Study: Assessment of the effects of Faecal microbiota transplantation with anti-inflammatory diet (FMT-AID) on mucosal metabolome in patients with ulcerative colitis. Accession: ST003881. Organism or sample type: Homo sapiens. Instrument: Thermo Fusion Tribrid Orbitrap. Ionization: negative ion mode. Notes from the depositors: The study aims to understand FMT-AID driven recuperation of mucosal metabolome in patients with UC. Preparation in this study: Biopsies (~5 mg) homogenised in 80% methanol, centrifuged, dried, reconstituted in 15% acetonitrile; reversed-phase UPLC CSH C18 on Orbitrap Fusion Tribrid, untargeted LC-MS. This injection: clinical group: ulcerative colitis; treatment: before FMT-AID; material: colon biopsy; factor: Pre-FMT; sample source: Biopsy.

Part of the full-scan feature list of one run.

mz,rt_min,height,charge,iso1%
316.9481,8.09,6.8e4,-,-
385.1618,8.09,3.8e4,-,-
151.0400,8.09,3.5e4,-,-
384.9356,8.09,3.0e4,-,-
152.9784,8.09,3.0e4,-,-
237.0770,8.09,1.5e4,-,-
306.9193,8.09,1.3e4,-,-
186.0560,8.09,9.7e3,-,-
266.5379,8.09,8.0e3,-,-
169.0506,8.09,7.0e3,-,-
90.9082,8.09,5.8e3,-,-
255.0876,8.12,2.8e4,-,-
220.0616,8.12,2.7e4,-,-
217.1082,8.12,2.7e4,-,-
297.0364,8.12,1.3e4,-,-
828.4003,8.12,1.1e4,-,-
190.0510,8.12,9.4e3,-,-
328.8897,8.12,6.7e3,-,-
360.1302,8.15,6.2e4,1,13
387.1662,8.15,4.2e4,-,-
200.1292,8.15,1.7e4,-,-
198.0408,8.15,1.1e4,-,-
385.1506,8.15,9.3e3,-,-
213.9639,8.15,9.1e3,-,-
116.9422,8.15,9.0e3,-,-
164.0716,8.15,8.9e3,-,-
184.0437,8.15,8.8e3,-,-
205.0871,8.15,7.5e3,-,-
174.9813,8.15,7.0e3,-,-
115.9342,8.15,7.0e3,-,-
327.9214,8.15,6.9e3,-,-
100.9444,8.15,6.7e3,-,-
130.9604,8.15,6.6e3,-,-
160.0437,8.15,6.3e3,-,-
369.2185,8.18,4.7e4,-,-
179.0561,8.18,2.0e4,-,-
254.9391,8.18,1.2e4,-,-
177.0556,8.18,8.2e3,-,-
200.0929,8.21,2.9e4,-,-
561.2241,8.21,1.6e4,-,-
279.0422,8.21,1.3e4,-,-
265.0719,8.21,8.6e3,-,-
361.1506,8.21,8.0e3,-,-
569.3673,8.24,6.4e4,-,-
130.9288,8.24,1.2e4,-,-
136.8916,8.24,7.9e3,-,-
166.0145,8.24,6.4e3,-,-
238.0723,8.27,6.9e4,-,-
317.1145,8.27,5.6e4,1,20
491.1928,8.27,5.0e4,-,-
403.2340,8.27,3.4e4,-,-
68.9955,8.27,6.9e3,-,-
121.0658,8.30,8.8e4,-,-
289.0388,8.30,8.5e4,-,-
292.9762,8.30,7.5e4,-,-
477.0783,8.30,7.2e4,-,-
251.0095,8.30,7.2e4,-,-
471.0613,8.30,5.0e4,-,-
321.9788,8.30,4.1e4,-,-
254.0672,8.30,3.5e4,-,-
173.5383,8.30,3.1e4,-,-
369.9995,8.30,3.0e4,-,-
545.0658,8.30,2.2e4,-,-
207.0300,8.30,2.2e4,-,-
342.9769,8.30,2.1e4,-,-
346.9842,8.30,1.9e4,-,-
333.0460,8.30,1.9e4,-,-
319.1301,8.30,1.6e4,-,-
273.1248,8.30,1.6e4,-,-
277.0121,8.30,1.5e4,-,-
607.0364,8.30,1.3e4,-,-
234.0773,8.30,1.3e4,-,-
183.0047,8.30,9.9e3,-,-
452.9669,8.30,9.9e3,-,-
406.9687,8.30,9.3e3,-,-
245.1396,8.30,7.9e3,-,-
228.1243,8.30,6.1e3,-,-
193.0808,8.33,7.6e4,-,-
397.0132,8.33,6.4e4,-,-
340.9815,8.33,5.6e4,-,-
193.0439,8.33,4.2e4,-,-
458.9837,8.33,4.1e4,-,-
193.0588,8.33,3.9e4,-,-
539.0489,8.33,2.9e4,-,-
90.9946,8.33,2.7e4,-,-
338.9812,8.33,2.7e4,-,-
379.9845,8.33,2.5e4,-,-
192.3393,8.33,2.4e4,-,-
253.0065,8.33,2.4e4,-,-
383.9788,8.33,2.3e4,-,-
465.0007,8.33,2.3e4,-,-
193.7660,8.33,2.3e4,-,-
305.0644,8.33,2.2e4,-,-
526.9713,8.33,2.2e4,-,-
379.0087,8.33,1.8e4,-,-
408.9690,8.33,1.8e4,-,-
332.9687,8.33,1.8e4,-,-
147.0087,8.33,1.7e4,-,-
231.1239,8.33,1.7e4,-,-
77.0394,8.33,1.6e4,-,-
318.9971,8.33,1.5e4,-,-
587.2880,8.33,1.2e4,-,-
150.0018,8.33,1.2e4,-,-
353.0646,8.33,8.9e3,-,-
594.9590,8.33,8.8e3,-,-
520.9544,8.33,8.3e3,-,-
90.7730,8.33,7.4e3,-,-
341.1245,8.33,7.2e3,-,-
254.0543,8.36,1.8e4,-,-
386.9843,8.36,8.1e3,-,-
229.0120,8.39,7.9e3,-,-
202.9970,8.42,5.3e4,-,-
431.2289,8.42,3.7e4,1,24
271.0502,8.42,2.3e4,-,-
237.1134,8.42,2.3e4,-,-
222.0021,8.42,2.2e4,-,-
277.0672,8.42,2.2e4,-,-
125.0971,8.42,1.6e4,-,-
191.0351,8.42,1.3e4,-,-
93.0344,8.42,1.3e4,-,-
365.1820,8.42,1.3e4,-,-
243.1240,8.45,3.4e4,-,-
381.1071,8.45,3.3e4,-,-
205.0119,8.45,1.7e4,-,-
213.0745,8.45,1.4e4,-,-
452.1500,8.45,1.3e4,-,-
617.7376,8.45,1.1e4,2,78
103.0035,8.45,9.2e3,-,-
193.0145,8.45,8.4e3,-,-
171.1026,8.48,8.3e4,-,-
331.1302,8.48,4.8e4,-,-
146.9232,8.48,4.7e4,-,-
255.1140,8.48,4.6e4,-,-
211.0976,8.48,2.6e4,-,-
244.9717,8.48,2.2e4,-,-
289.1295,8.48,1.9e4,-,-
203.1290,8.48,1.6e4,-,-
295.1189,8.48,1.1e4,-,-
266.0362,8.51,3.3e4,2,30
375.1663,8.51,1.3e4,-,-
203.4987,8.51,1.1e4,-,-
375.1203,8.51,8.8e3,-,-
200.9864,8.51,8.6e3,-,-
268.9548,8.51,7.2e3,-,-
401.2184,8.51,6.9e3,-,-
225.0170,8.51,6.8e3,-,-
173.9261,8.54,3.7e4,-,-
440.8891,8.54,3.5e4,-,-
162.0560,8.54,3.0e4,-,-
129.9362,8.54,2.5e4,-,-
259.9339,8.54,1.3e4,-,-
218.9724,8.54,8.9e3,-,-
772.3374,8.54,6.2e3,-,-
289.1659,8.57,4.2e4,-,-
253.0508,8.57,2.7e4,-,-
267.1240,8.57,2.6e4,-,-
508.8765,8.57,2.3e4,-,-
306.9193,8.57,1.8e4,-,-
299.9244,8.57,9.6e3,-,-
112.9722,8.57,9.6e3,-,-
115.9068,8.57,6.7e3,-,-
154.9961,8.57,5.5e3,-,-
317.1508,8.60,4.8e4,-,-
185.0819,8.60,3.5e4,-,-
360.2394,8.60,2.6e4,-,-
294.9538,8.60,1.8e4,-,-
114.9897,8.60,1.6e4,-,-
458.8617,8.60,1.3e4,-,-
248.0726,8.60,1.0e4,-,-
165.9790,8.60,9.7e3,-,-
362.8756,8.60,9.6e3,-,-
208.0544,8.60,8.8e3,-,-
246.9365,8.60,8.5e3,-,-
181.0142,8.60,8.3e3,-,-
292.9869,8.60,7.6e3,-,-
240.9288,8.60,7.6e3,-,-
247.0647,8.60,7.0e3,-,-
446.9061,8.63,4.7e4,-,-
91.0014,8.63,4.0e4,-,-
199.0976,8.63,3.4e4,-,-
154.9740,8.63,2.7e4,-,-
155.0713,8.63,1.8e4,-,-
300.9023,8.63,1.7e4,-,-
375.8780,8.63,7.2e3,-,-
174.9305,8.63,6.9e3,-,-
153.0031,8.63,6.8e3,-,-
372.9016,8.66,4.4e4,-,-
319.1666,8.66,1.4e4,-,-
258.0205,8.66,1.3e4,-,-
125.0355,8.66,1.1e4,-,-
237.0617,8.66,9.4e3,-,-
139.0399,8.66,8.6e3,-,-
289.9344,8.66,7.1e3,-,-
388.9692,8.66,6.5e3,-,-
152.0352,8.69,6.6e4,-,-
91.0129,8.69,4.5e4,-,-
238.9318,8.69,2.2e4,-,-
277.1083,8.69,1.9e4,-,-
112.9989,8.69,1.6e4,-,-
130.9289,8.69,1.2e4,-,-
232.9319,8.69,1.1e4,-,-
323.1249,8.69,9.5e3,-,-
100.9446,8.69,7.9e3,-,-
379.9220,8.69,7.6e3,-,-
116.9422,8.69,7.4e3,-,-
115.9342,8.69,7.0e3,-,-
130.9605,8.69,6.8e3,-,-
271.9295,8.69,6.7e3,-,-
155.0349,8.69,5.8e3,-,-
159.1026,8.72,8.9e4,-,-
134.0610,8.72,3.2e4,-,-
239.0927,8.72,1.4e4,-,-
260.9023,8.72,1.3e4,-,-
112.9877,8.72,1.2e4,-,-
329.1145,8.72,1.2e4,-,-
246.0384,8.72,1.1e4,-,-
574.2410,8.72,1.0e4,-,-
273.1346,8.72,1.0e4,-,-
397.0614,8.72,8.8e3,-,-
189.1132,8.72,8.3e3,-,-
166.0590,8.72,7.5e3,-,-
134.9217,8.72,7.3e3,-,-
258.1712,8.75,6.9e4,-,-
146.9232,8.75,6.1e4,-,-
172.9914,8.75,4.4e4,-,-
163.0400,8.75,3.8e4,-,-
462.1772,8.75,1.9e4,-,-
266.0180,8.75,1.5e4,-,-
245.1396,8.75,1.5e4,-,-
187.0400,8.75,1.4e4,-,-
576.8640,8.75,1.2e4,-,-
251.0309,8.75,9.8e3,-,-
112.0515,8.75,8.7e3,-,-
223.0285,8.75,8.7e3,-,-
246.0625,8.75,6.8e3,-,-
383.1536,8.75,6.4e3,-,-
171.0121,8.78,6.3e4,-,-
233.0573,8.78,1.8e4,-,-
343.2129,8.78,1.8e4,-,-
182.0751,8.78,1.4e4,-,-
267.5458,8.78,1.2e4,-,-
253.9188,8.78,1.1e4,-,-
207.0662,8.78,1.0e4,-,-
248.0777,8.78,1.0e4,-,-
257.9138,8.78,8.3e3,-,-
101.9413,8.78,7.4e3,-,-
462.8790,8.78,6.2e3,-,-
194.9243,8.81,4.7e4,-,-
385.2234,8.81,3.2e4,-,-
395.1633,8.81,3.0e4,-,-
514.8935,8.81,2.8e4,-,-
223.0961,8.81,2.0e4,-,-
289.1559,8.81,1.6e4,-,-
320.8865,8.81,1.3e4,-,-
582.8811,8.81,1.3e4,-,-
237.0770,8.81,9.2e3,-,-
90.9965,8.81,8.4e3,-,-
249.9640,8.81,8.3e3,-,-
388.8739,8.81,8.3e3,-,-
89.0259,8.81,7.9e3,-,-
102.9377,8.81,7.5e3,-,-
146.9385,8.83,4.8e4,-,-
387.2391,8.83,4.3e4,1,21
299.0531,8.83,3.1e4,-,-
246.0750,8.83,2.8e4,-,-
265.1084,8.83,2.1e4,-,-
722.1691,8.83,1.6e4,-,-
257.1661,8.83,1.2e4,-,-
130.9285,8.83,1.1e4,-,-
221.9867,8.83,1.1e4,-,-
379.1876,8.83,9.3e3,-,-
271.1553,8.83,7.1e3,-,-
442.8941,8.83,6.4e3,-,-
267.0440,8.86,4.6e4,-,-
271.1090,8.86,3.1e4,-,-
269.0457,8.86,3.1e4,-,-
213.1133,8.86,2.7e4,-,-
180.8996,8.86,1.3e4,-,-
160.9766,8.86,1.3e4,-,-
389.1357,8.86,1.3e4,-,-
148.9389,8.86,1.3e4,-,-
255.1240,8.86,1.1e4,-,-
102.9486,8.86,9.9e3,-,-
236.0256,8.86,9.5e3,-,-
109.0293,8.86,8.3e3,-,-
152.0828,8.86,8.0e3,-,-
130.9835,8.86,7.6e3,-,-
224.9994,8.86,7.4e3,-,-
248.9804,8.89,9.9e4,-,-
185.0383,8.89,2.3e4,-,-
322.8869,8.89,2.2e4,-,-
409.2235,8.89,1.5e4,-,-
389.2549,8.89,1.2e4,-,-
112.9724,8.89,1.1e4,-,-
259.1189,8.89,9.7e3,-,-
324.8825,8.89,9.2e3,-,-
100.9352,8.89,8.4e3,-,-
259.0101,8.89,8.0e3,-,-
176.9520,8.89,7.8e3,-,-
100.9224,8.89,7.7e3,-,-
161.0626,8.89,7.5e3,-,-
708.1894,8.92,7.4e4,1,34
328.9039,8.92,4.1e4,-,-
239.1290,8.92,3.7e4,-,-
231.0516,8.92,3.0e4,-,-
213.0153,8.92,2.0e4,-,-
512.2041,8.92,1.8e4,-,-
299.9193,8.92,1.7e4,-,-
390.8745,8.92,1.6e4,-,-
368.8897,8.92,1.6e4,-,-
330.8993,8.92,1.4e4,-,-
413.2183,8.92,1.3e4,-,-
302.1975,8.92,1.1e4,-,-
116.9145,8.92,7.7e3,-,-
114.0559,8.92,7.3e3,-,-
153.0556,8.92,6.8e3,-,-
407.2077,8.95,9.4e4,1,19
223.0977,8.95,6.9e4,-,-
140.9860,8.95,6.6e4,-,-
102.9566,8.95,6.6e4,-,-
385.1869,8.95,5.2e4,-,-
384.9355,8.95,4.6e4,-,-
339.1814,8.95,3.3e4,-,-
375.1576,8.95,1.7e4,-,-
291.1716,8.95,9.8e3,-,-
145.9416,8.95,9.2e3,-,-
233.0671,8.95,8.3e3,-,-
175.0783,8.95,7.9e3,-,-
159.1026,8.98,9.8e4,-,-
662.1475,8.98,9.5e4,1,38
91.0127,8.98,4.3e4,-,-
240.0515,8.98,2.8e4,-,-
225.1133,8.98,2.5e4,-,-
365.1971,8.98,2.1e4,-,-
257.1396,8.98,1.4e4,-,-
130.9287,8.98,1.3e4,-,-
381.2034,8.98,9.8e3,-,-
266.9192,8.98,8.4e3,-,-
327.9213,8.98,8.0e3,-,-
104.9288,8.98,7.2e3,-,-
260.9164,9.01,4.8e4,-,-
154.9904,9.01,4.7e4,-,-
287.1502,9.01,3.6e4,-,-
396.8913,9.01,2.5e4,-,-
156.9875,9.01,1.5e4,-,-
115.9230,9.01,8.9e3,-,-
130.9603,9.01,8.2e3,-,-
116.9422,9.01,7.9e3,-,-
115.9341,9.01,7.4e3,-,-
483.2350,9.04,8.6e4,1,26
253.1083,9.04,7.7e4,-,-
353.1608,9.04,7.4e4,-,-
272.1869,9.04,6.9e4,-,-
166.0509,9.04,3.9e4,-,-
299.0311,9.04,3.2e4,-,-
209.0820,9.04,3.2e4,-,-
341.1145,9.04,2.3e4,-,-
394.8910,9.04,1.7e4,-,-
413.2547,9.04,1.3e4,-,-
362.9411,9.04,8.0e3,-,-
91.0130,9.07,3.6e4,-,-
258.9160,9.07,3.4e4,-,-
452.9229,9.07,2.8e4,-,-
283.1553,9.07,2.3e4,-,-
262.9119,9.07,1.9e4,-,-
112.9990,9.07,1.5e4,-,-
215.0515,9.07,1.3e4,-,-
520.9105,9.07,1.2e4,-,-
238.0776,9.07,1.1e4,-,-
255.1603,9.07,1.1e4,-,-
311.9346,9.07,1.0e4,-,-
285.1709,9.07,9.8e3,-,-
202.0722,9.07,9.6e3,-,-
196.9219,9.07,9.3e3,-,-
328.8897,9.07,8.9e3,-,-
420.9069,9.07,8.4e3,-,-
112.9723,9.07,8.2e3,-,-
316.9480,9.10,9.9e4,-,-
417.2133,9.10,2.8e4,-,-
223.1340,9.10,2.7e4,-,-
326.9035,9.10,2.4e4,-,-
148.9187,9.10,2.4e4,-,-
179.0713,9.10,2.4e4,-,-
164.0716,9.10,2.4e4,-,-
281.1760,9.10,1.7e4,-,-
197.0203,9.10,1.6e4,-,-
183.0299,9.10,1.5e4,-,-
287.6119,9.10,1.2e4,-,-
257.9191,9.10,1.0e4,-,-
398.8868,9.10,9.8e3,-,-
103.0035,9.10,9.8e3,-,-
159.0298,9.10,8.6e3,-,-
230.9970,9.13,5.7e4,-,-
676.1630,9.13,5.3e4,1,48
387.2390,9.13,3.5e4,-,-
552.3675,9.13,3.5e4,1,27
662.1837,9.13,3.2e4,-,-
375.2754,9.13,2.8e4,-,-
235.0977,9.13,2.7e4,-,-
257.0491,9.13,2.3e4,-,-
